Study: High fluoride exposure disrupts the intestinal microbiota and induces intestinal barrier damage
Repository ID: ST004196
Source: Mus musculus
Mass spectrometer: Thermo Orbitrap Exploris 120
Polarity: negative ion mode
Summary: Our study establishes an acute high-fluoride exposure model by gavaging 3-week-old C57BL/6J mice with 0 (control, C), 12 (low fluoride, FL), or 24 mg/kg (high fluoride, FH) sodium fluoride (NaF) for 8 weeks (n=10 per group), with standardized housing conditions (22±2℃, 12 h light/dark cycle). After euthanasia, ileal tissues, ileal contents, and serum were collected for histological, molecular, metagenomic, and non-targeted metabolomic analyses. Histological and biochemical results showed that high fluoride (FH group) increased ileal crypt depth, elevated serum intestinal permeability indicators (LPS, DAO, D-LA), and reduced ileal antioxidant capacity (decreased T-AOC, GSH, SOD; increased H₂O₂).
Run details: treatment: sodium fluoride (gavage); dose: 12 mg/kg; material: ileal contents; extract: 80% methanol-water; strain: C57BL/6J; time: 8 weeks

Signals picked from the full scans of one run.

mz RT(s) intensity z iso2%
256.118 225 1.6e6 - -
346.132 225 6.8e5 - -
361.150 225 4.9e5 - -
317.114 226 1.7e6 1 -
546.273 226 7.5e5 - -
304.176 226 4.9e5 1 -
377.196 226 5.0e5 - -
323.160 226 4.0e5 - -
395.243 226 4.6e5 1 -
455.167 226 1.1e6 1 -
498.252 226 1.1e6 1 -
513.175 226 3.9e5 1 -
371.127 227 2.3e6 1 -
365.196 227 1.2e6 1 -
579.375 227 5.6e5 1 -
403.142 227 1.8e6 1 -
676.336 227 8.0e5 1 -
350.150 227 4.9e5 - -
87.009 227 1.9e6 - -
300.144 227 1.1e6 1 -
510.088 227 9.9e5 1 -
187.861 227 9.4e5 - -
322.132 227 9.2e5 - -
523.148 227 3.9e5 - -
483.069 228 2.0e6 1 33
329.102 228 1.5e6 1 -
240.123 228 8.5e5 - -
477.103 228 7.7e5 1 -
830.377 228 5.2e5 1 -
948.367 228 2.9e6 1 24
646.197 228 5.4e5 - -
743.414 228 5.3e5 - -
162.839 228 2.5e6 - -
206.082 228 1.6e6 1 -
568.255 228 1.3e6 1 -
363.180 228 8.9e5 1 -
125.068 228 6.3e5 - -
499.971 228 4.0e5 - -
674.320 229 1.7e6 1 -
351.217 229 1.7e6 1 -
690.315 229 8.7e5 1 -
397.222 229 8.3e5 - -
884.402 229 6.2e5 1 -
336.148 229 5.9e5 - -
388.179 229 5.3e5 1 -
485.221 229 4.2e5 - -
390.158 229 1.2e6 1 -
457.184 229 8.5e5 1 -
332.116 229 7.8e5 - -
344.653 229 6.6e5 2 -
201.801 229 4.5e5 - -
497.111 229 5.2e5 - -
164.836 229 8.2e5 - -
525.270 229 6.3e5 1 -
165.055 229 4.5e5 - -
218.082 229 4.5e5 - -
304.614 230 6.1e5 - -
284.150 230 4.2e5 - -
410.167 230 4.2e5 - -
453.248 230 3.8e5 - -
334.132 230 2.8e6 - -
425.126 230 1.3e6 1 -
335.116 230 1.1e6 - -
172.097 230 3.9e5 - -
236.092 230 2.6e6 1 -
160.842 230 2.3e6 - -
395.206 230 1.4e6 - -
258.134 231 2.0e6 1 -
349.201 231 1.9e6 1 -
327.086 231 9.7e5 1 -
240.123 231 8.2e5 1 -
525.163 231 7.8e5 1 34
543.186 231 5.5e5 1 -
317.114 231 1.9e6 1 8
521.359 231 6.6e5 - -
381.027 231 6.4e5 1 -
335.135 231 4.3e5 - -
373.149 231 4.1e5 - -
287.149 231 3.9e5 - -
244.155 231 4.8e5 - -
273.124 231 3.8e5 - -
245.092 231 1.0e6 1 -
374.127 231 8.4e5 - -
171.066 231 6.9e5 - -
544.338 231 6.3e5 1 -
359.124 232 1.2e6 1 -
231.123 232 1.1e6 1 -
507.259 232 1.5e6 1 -
333.007 232 1.0e6 1 -
302.160 232 7.7e5 1 -
439.269 232 1.5e6 1 -
343.139 232 1.1e6 1 -
513.235 232 5.8e5 - -
288.181 232 5.1e5 1 -
598.265 232 4.7e5 - -
379.211 233 2.8e6 1 -
535.374 233 2.0e6 1 -
381.100 233 9.7e5 1 -
315.123 233 1.6e6 1 -
484.273 233 1.4e6 - -
239.092 233 1.0e6 1 -
392.137 233 6.9e5 1 -
204.066 233 4.7e5 - -
348.147 233 4.4e5 1 -
537.196 233 4.0e5 1 -
363.017 233 3.7e5 - -
268.118 233 1.2e6 1 -
425.253 233 7.7e5 1 -
389.090 233 5.1e5 1 -
377.196 234 9.9e5 - -
362.163 234 7.7e5 - -
473.257 234 5.5e5 - -
241.108 234 5.3e5 1 -
515.269 234 3.9e5 - -
609.386 234 1.6e6 1 -
347.116 234 7.3e5 1 -
601.228 234 6.8e5 1 -
383.170 234 5.5e5 - -
599.357 234 5.4e5 1 46
243.077 235 7.8e5 1 -
660.341 235 5.9e5 1 -
374.163 235 5.7e5 - -
539.321 235 4.7e5 1 -
89.024 235 3.2e6 - -
455.264 235 1.2e6 - -
351.217 235 6.8e5 1 -
256.155 235 4.8e5 - -
343.211 235 4.1e5 1 -
386.163 235 3.8e5 - -
431.097 235 1.9e6 1 5
480.295 235 8.6e5 1 -
254.139 235 6.4e5 1 -
477.103 235 4.4e5 1 -
286.165 235 4.4e5 - -
533.358 236 2.3e6 1 -
483.259 236 8.7e5 - -
319.121 236 8.5e5 1 -
240.123 236 8.2e5 - -
441.121 236 4.8e5 - -
317.114 236 8.9e5 1 -
427.233 236 7.6e5 1 -
285.112 236 6.8e5 - -
401.126 236 6.5e5 1 -
245.092 237 5.4e5 - -
346.132 237 4.8e5 1 -
245.139 237 4.3e5 - -
658.325 237 3.9e5 1 -
225.113 237 3.7e5 - -
459.250 237 1.2e6 1 30
270.134 237 1.0e6 1 -
433.207 237 7.1e5 1 -
472.236 237 5.4e5 - -
485.275 237 1.5e6 - -
451.136 237 5.0e5 1 -
531.261 237 4.3e5 - -
440.272 237 4.0e5 - -
607.370 237 1.5e6 1 -
597.341 237 9.9e5 1 44
379.084 237 9.0e5 1 -
601.227 237 6.2e5 - -
336.147 237 6.1e5 - -
424.277 238 1.6e6 1 -
345.169 238 1.4e6 - -
507.259 238 1.1e6 1 -
393.100 238 1.0e6 1 -
288.127 238 7.0e5 1 -
526.247 238 5.3e5 - -
483.204 238 7.0e5 1 -
629.292 238 6.0e5 1 -
378.158 238 5.5e5 1 -
349.131 239 2.3e6 1 4
273.170 239 4.5e5 - -
388.179 239 2.0e6 1 -
370.132 239 9.6e5 1 -
555.223 239 9.4e5 1 -
685.838 239 5.1e5 2 -
119.035 239 4.3e5 - -
243.123 239 1.9e6 1 -
330.173 239 1.2e6 1 -
587.306 239 1.7e6 1 -
979.268 239 3.8e5 - -
423.111 240 1.2e6 1 -
226.027 240 3.8e5 - -
556.187 240 7.3e5 1 -
569.332 240 5.9e5 - -
395.243 240 5.8e5 - -
416.210 240 4.3e5 - -
397.222 240 4.1e5 - -
591.317 240 1.8e6 1 -
294.600 240 1.5e6 - -
492.241 240 8.9e5 - -
194.045 240 5.6e5 - -
561.273 240 4.8e5 1 -
615.333 240 4.4e5 - -
365.080 241 2.8e6 1 -
601.322 241 1.5e6 1 -
317.150 241 1.2e6 - -
627.274 241 5.4e5 - -
583.272 241 4.4e5 - -
409.095 241 4.2e5 - -
332.153 241 2.1e6 1 -
589.301 241 1.7e6 1 -
409.258 241 7.4e5 - -
623.342 241 5.1e5 - -
361.201 241 4.2e5 - -
346.168 241 1.5e6 1 -
358.132 241 4.5e5 - -
390.158 241 2.7e6 1 -
503.231 241 2.0e6 1 -
582.271 241 1.5e6 - -
128.572 241 7.9e5 - -
614.207 241 6.0e5 - -
195.810 242 2.6e6 - -
386.163 242 4.8e5 - -
197.807 242 3.2e6 - -
783.194 242 1.8e6 - -
574.249 242 8.2e5 1 -
662.214 242 5.3e5 - -
75.009 242 1.8e6 - -
199.804 242 1.6e6 - -
487.236 242 1.5e6 1 -
437.253 242 7.0e5 1 -
272.150 242 4.2e5 - -
448.236 242 4.2e5 - -
737.242 242 4.1e5 - -
259.064 243 1.1e6 - -
313.118 243 7.9e5 - -
365.232 243 7.0e5 - -
892.486 243 6.5e5 1 -
301.165 243 6.2e5 - -
295.102 243 5.8e5 - -
658.324 243 4.8e5 - -
287.055 243 4.4e5 - -
643.337 243 2.9e6 1 -
144.045 243 8.7e5 - -
512.202 243 8.6e5 - -
462.285 243 7.7e5 1 -
784.198 243 7.4e5 1 -
570.309 243 7.3e5 - -
801.205 243 6.2e5 - -
657.319 243 4.5e5 - -
509.274 243 4.2e5 1 -
343.121 243 4.0e5 - -
489.250 243 6.5e5 - -
450.284 243 5.2e5 - -
894.501 243 4.7e5 - -
559.264 243 4.3e5 - -
485.144 244 1.6e6 1 -
367.096 244 5.5e5 - -
537.269 244 2.3e6 1 -
569.332 244 2.2e6 1 -
465.248 244 9.8e5 1 -
349.201 244 9.7e5 - -
470.228 244 6.8e5 - -
245.139 244 6.3e5 - -
532.282 244 6.3e5 - -
544.338 244 5.6e5 1 -
374.163 244 4.1e5 - -
561.283 244 1.1e6 1 -
319.165 244 7.1e5 - -
479.300 244 5.7e5 - -
507.258 244 5.6e5 - -
393.194 244 4.7e5 - -
541.264 244 4.7e5 - -
431.191 244 4.2e5 - -
825.295 244 4.0e5 - -
561.364 244 3.7e5 - -
521.322 244 3.0e6 1 12
586.337 244 7.8e5 - -
513.221 244 6.0e5 - -
513.338 244 5.7e5 - -
679.332 244 4.4e5 - -
395.206 244 4.0e5 - -
409.258 245 3.0e6 1 -
360.147 245 2.7e6 1 9
580.254 245 9.4e5 - -
128.068 245 5.4e5 - -
922.532 245 4.9e5 1 -
373.128 245 4.7e5 - -
255.159 245 2.0e6 1 -
576.265 245 1.8e6 1 -
455.264 245 1.0e6 1 -
243.080 245 7.9e5 - -
540.298 245 6.7e5 - -
612.193 245 5.4e5 1 -
333.137 245 1.7e6 1 -
480.295 245 1.2e6 1 -
351.017 245 1.1e6 1 -
501.288 245 4.3e5 - -
934.533 246 3.2e6 1 -
583.217 246 2.4e6 1 -
349.001 246 5.6e5 - -
362.163 246 2.5e6 1 -
457.235 246 1.3e6 1 25
599.357 246 1.3e6 1 44
843.525 246 9.7e5 1 -
985.646 246 8.9e5 1 -
199.097 246 7.8e5 - -
585.328 246 6.3e5 - -
987.660 246 5.3e5 1 -
412.142 246 4.1e5 - -
323.039 246 4.1e5 - -
554.314 246 8.4e5 - -
401.180 246 5.7e5 - -
423.074 246 4.8e5 - -
345.134 246 4.6e5 - -
952.544 246 3.9e5 1 -
439.269 246 2.0e6 1 -
117.019 246 6.5e5 - -
275.095 246 6.5e5 - -
554.279 246 6.0e5 - -
407.079 247 4.4e5 - -
407.279 247 1.2e6 - -
751.259 247 5.6e5 1 -
290.142 247 1.4e6 - -
313.107 247 1.0e6 1 -
112.985 247 9.4e5 - -
296.110 247 4.9e5 - -
381.227 248 6.5e5 1 -
349.084 248 6.0e5 - -
376.103 248 5.4e5 - -
366.101 248 5.3e5 - -
497.239 248 9.2e5 1 -
585.231 248 3.8e5 1 -
545.165 248 1.5e6 1 -
419.242 248 9.4e5 1 -
313.119 248 6.9e5 - -
350.106 248 5.4e5 - -
305.124 248 5.2e5 - -
395.243 248 3.9e5 - -
295.608 248 1.3e6 - -
441.248 248 1.0e6 1 -
228.009 248 5.7e5 - -
943.588 248 4.6e5 1 -
583.217 249 1.4e6 - -
569.299 249 5.5e5 - -
472.255 249 4.2e5 - -
629.222 249 1.2e6 1 -
420.205 249 6.2e5 - -
379.212 249 5.5e5 - -
745.324 249 5.1e5 - -
586.113 249 4.9e5 - -
589.300 249 4.6e5 - -
629.291 249 1.1e6 1 -
467.210 249 6.1e5 - -
111.020 249 4.8e5 - -
411.237 249 4.2e5 - -
569.203 249 4.1e5 - -
542.315 250 1.7e6 1 8
393.064 250 1.2e6 1 -
499.272 250 1.0e6 - -
555.186 250 8.8e5 1 -
918.592 250 7.6e5 1 23
688.299 250 6.4e5 - -
571.312 250 1.8e6 - -
938.562 250 1.7e6 1 25
920.550 250 7.6e5 1 -
546.281 250 6.3e5 - -
379.076 250 6.2e5 - -
831.562 250 6.1e5 1 -
94.174 250 6.1e5 - -
320.149 250 5.5e5 - -
571.205 250 5.4e5 - -
267.123 250 5.3e5 - -
492.264 250 4.7e5 - -
584.115 250 4.7e5 - -
360.184 250 3.9e5 - -
486.270 250 2.6e6 1 -
201.113 250 2.2e6 1 -
883.532 250 1.5e6 1 43
551.285 250 1.3e6 - -
552.291 250 7.8e5 1 -
284.149 250 7.4e5 - -
922.568 250 5.9e5 1 -
365.232 250 5.1e5 - -
442.280 250 4.8e5 - -
455.264 250 1.1e6 1 -
94.174 250 8.4e5 - -
869.537 250 5.5e5 1 -
625.394 250 4.4e5 - -
94.285 250 4.3e5 - -
590.245 251 9.4e5 1 -
345.170 251 5.0e5 - -
473.256 251 1.9e6 1 -
544.257 251 1.6e6 - -
572.325 251 1.2e6 1 -
241.107 251 6.1e5 - -
509.258 251 5.2e5 - -
888.582 251 2.5e6 1 18
610.358 251 1.1e6 1 -
843.523 251 5.4e5 1 -
527.296 251 5.0e5 1 -
489.321 251 4.7e5 1 -
507.200 251 4.4e5 - -
513.307 251 3.8e5 - -
886.568 252 5.5e5 1 -
320.095 252 5.0e5 - -
353.033 252 5.0e5 - -
564.226 252 4.7e5 1 -
383.206 252 4.1e5 - -
